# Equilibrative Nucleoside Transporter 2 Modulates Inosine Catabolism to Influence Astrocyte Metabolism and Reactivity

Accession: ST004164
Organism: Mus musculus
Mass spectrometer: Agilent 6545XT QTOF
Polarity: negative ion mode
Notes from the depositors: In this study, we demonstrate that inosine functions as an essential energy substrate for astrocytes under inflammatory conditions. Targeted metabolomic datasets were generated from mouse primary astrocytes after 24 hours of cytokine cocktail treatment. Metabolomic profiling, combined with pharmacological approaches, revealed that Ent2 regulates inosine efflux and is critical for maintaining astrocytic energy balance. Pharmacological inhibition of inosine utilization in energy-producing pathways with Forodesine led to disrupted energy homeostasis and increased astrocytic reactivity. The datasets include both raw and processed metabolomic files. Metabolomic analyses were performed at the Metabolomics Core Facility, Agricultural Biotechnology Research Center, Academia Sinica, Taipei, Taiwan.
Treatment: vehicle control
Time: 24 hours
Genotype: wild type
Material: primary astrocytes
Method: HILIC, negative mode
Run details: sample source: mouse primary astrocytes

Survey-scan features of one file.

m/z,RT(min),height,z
120.0,8.36,3.0e2,-
477.7,8.36,3.0e2,-
177.9,8.38,3.0e2,-
303.5,8.43,2.9e2,-
179.0,8.47,3.3e2,-
336.9,8.47,2.5e2,-
120.0,8.51,3.4e2,-
97.0,8.75,2.8e2,-
478.1,8.83,2.8e2,-
233.0,8.92,2.6e2,-
179.0,8.98,3.3e2,-
303.5,8.99,2.5e2,-
99.9,9.01,3.2e2,-
120.0,9.03,3.2e2,-
97.0,9.05,3.4e2,-
265.1,9.05,2.8e2,-
99.9,9.20,3.1e2,-
478.1,9.25,3.1e2,-
256.1,9.26,2.8e2,-
517.1,9.26,2.7e2,-
97.0,9.30,2.9e2,-
484.1,9.32,2.6e2,-
516.6,9.33,3.0e2,-
233.0,9.43,2.9e2,-
303.5,9.50,3.3e2,-
484.1,9.51,2.6e2,-
265.1,9.53,3.1e2,-
301.0,9.53,2.7e2,-
233.0,9.56,2.7e2,-
517.1,9.59,2.9e2,-
303.5,9.59,2.6e2,-
347.1,9.60,2.4e2,-
99.9,9.66,3.0e2,-
233.0,9.67,3.1e2,-
463.0,9.71,3.1e2,-
167.0,9.73,2.9e2,-
233.0,9.76,3.3e2,-
179.0,9.78,2.9e2,-
247.1,9.78,2.9e2,-
99.9,9.80,3.1e2,-
347.1,9.81,3.4e2,-
303.5,9.83,3.0e2,-
301.0,9.85,2.8e2,-
85.0,9.92,3.1e2,-
233.0,9.97,3.2e2,-
179.0,9.98,3.2e2,-
265.1,10.08,3.2e2,-
489.4,10.11,3.1e2,-
347.1,10.11,2.9e2,-
233.0,10.18,2.9e2,-
260.1,10.28,2.9e2,-
97.0,10.29,2.6e2,-
83.0,10.37,3.2e2,-
256.1,10.38,2.9e2,-
301.0,10.39,2.7e2,-
233.0,10.41,3.4e2,-
247.1,10.44,3.0e2,-
281.1,10.44,2.3e2,-
179.0,10.49,3.3e2,-
167.0,10.51,2.7e2,-
347.1,10.53,3.0e2,-
373.1,10.55,2.6e2,-
477.4,10.59,3.4e2,-
233.0,10.61,3.3e2,-
111.0,10.64,3.1e2,-
347.1,10.73,2.9e2,-
508.6,10.73,2.6e2,-
301.0,10.76,3.1e2,-
167.0,10.79,3.0e2,-
525.6,10.81,2.7e2,-
85.0,10.83,2.7e2,-
195.9,10.84,2.8e2,-
111.0,10.88,2.6e2,-
525.6,10.90,3.2e2,-
85.0,10.91,2.7e2,-
468.7,10.92,2.8e2,-
347.1,10.94,3.1e2,-
247.1,10.94,2.8e2,-
426.6,10.95,2.5e2,-
256.1,11.03,3.1e2,-
463.4,11.04,3.4e2,-
260.1,11.11,3.0e2,-
477.4,11.11,2.6e2,-
373.1,11.23,2.9e2,-
489.1,11.28,2.9e2,-
483.1,11.28,2.8e2,-
634.1,11.29,2.6e2,-
360.9,11.33,3.4e2,-
337.9,11.33,3.0e2,-
544.4,11.38,2.7e2,-
179.0,11.39,2.9e2,-
478.4,11.40,3.0e2,-
462.5,11.40,2.6e2,-
373.1,11.42,3.4e2,-
525.1,11.45,3.4e2,-
391.1,11.46,2.9e2,-
617.4,11.50,2.8e2,-
634.1,11.52,3.2e2,-
335.9,11.54,3.2e2,-
419.1,11.54,2.7e2,-
78.9,11.57,3.4e2,-
484.4,11.57,3.2e2,-
466.8,11.58,3.1e2,-
489.1,11.60,3.4e2,-
517.6,11.63,3.2e2,-
87.0,11.66,3.3e2,-
456.0,11.67,3.1e2,-
634.1,11.69,2.8e2,-
281.1,11.70,3.4e2,-
717.1,11.71,3.1e2,-
525.1,11.76,3.4e2,-
79.0,11.77,3.3e2,-
404.1,11.78,2.5e2,-
484.4,11.85,3.0e2,-
265.1,11.88,3.4e2,-
517.6,11.98,3.1e2,-
717.1,12.04,3.2e2,-
468.7,12.15,3.2e2,-
608.1,12.17,2.9e2,-
303.5,12.19,3.2e2,-
717.1,12.19,2.5e2,-
416.1,12.21,3.1e2,-
116.9,12.30,2.7e2,-
517.6,12.35,2.4e2,-
73.0,12.40,3.4e2,-
116.9,12.58,3.1e2,-
99.0,12.58,2.7e2,-
136.9,12.67,2.7e2,-
208.0,12.67,3.0e2,-
477.4,12.68,3.0e2,-
416.1,12.68,2.8e2,-
78.0,12.70,3.3e2,-
478.4,12.70,2.9e2,-
120.0,12.70,2.8e2,-
99.0,12.76,3.3e2,-
478.4,12.81,3.0e2,-
477.4,12.82,2.7e2,-
194.9,12.84,2.7e2,-
257.9,12.87,2.6e2,-
416.1,12.90,3.0e2,-
283.3,13.02,2.7e2,-
516.6,13.24,3.2e2,-
121.0,13.64,3.2e2,-
131.0,13.67,2.8e2,-
231.0,13.81,3.1e2,-
69.0,13.86,2.8e2,-
231.0,13.96,3.1e2,-
69.0,13.97,3.2e2,-
121.0,13.97,3.1e2,-
131.0,14.07,2.7e2,-
113.0,14.21,2.7e2,-
131.0,14.27,3.0e2,-
131.0,14.62,3.0e2,-
283.3,14.75,2.8e2,-
197.0,14.95,3.1e2,-
283.3,15.06,2.8e2,-
131.0,15.08,2.6e2,-
69.0,15.25,3.2e2,-
283.3,15.27,2.6e2,-
121.0,15.29,3.2e2,-
231.0,15.50,3.2e2,-
131.0,15.59,2.3e2,-
231.0,15.75,2.6e2,-
